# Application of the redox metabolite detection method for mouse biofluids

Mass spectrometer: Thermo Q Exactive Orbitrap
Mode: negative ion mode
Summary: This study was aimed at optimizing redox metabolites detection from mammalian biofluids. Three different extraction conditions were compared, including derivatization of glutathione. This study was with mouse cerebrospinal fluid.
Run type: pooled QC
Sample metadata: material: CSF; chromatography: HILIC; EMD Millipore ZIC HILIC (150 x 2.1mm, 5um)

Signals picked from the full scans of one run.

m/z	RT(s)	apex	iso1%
416.954	825	6.0e4	-
199.985	825	5.4e4	-
137.970	825	5.2e4	-
105.991	825	5.0e4	-
113.026	825	4.8e4	-
275.017	825	3.9e4	-
286.925	825	3.6e4	-
88.042	825	3.4e4	-
294.184	825	2.9e4	-
213.146	825	2.6e4	-
161.048	825	2.5e4	-
155.073	825	2.5e4	-
114.021	825	2.5e4	-
111.047	825	2.2e4	-
153.094	825	2.2e4	-
156.946	827	1.7e5	-
101.062	827	1.5e5	-
117.021	827	1.3e5	-
171.105	827	1.1e5	-
80.966	827	1.1e5	-
129.021	827	1.1e5	-
140.980	827	1.0e5	-
93.036	827	1.0e5	-
115.042	827	1.0e5	-
253.222	827	8.1e4	-
194.955	827	2.4e4	-
261.154	829	8.4e4	18
74.992	829	6.0e4	-
235.175	829	5.5e4	-
269.253	829	3.1e4	-
256.895	829	3.0e4	-
326.194	829	2.7e4	-
280.910	829	2.4e4	-
306.990	831	1.8e5	-
246.934	831	8.1e4	-
232.929	831	7.7e4	-
264.165	831	6.7e4	-
416.956	831	4.0e4	-
314.891	831	3.9e4	-
250.150	831	3.7e4	-
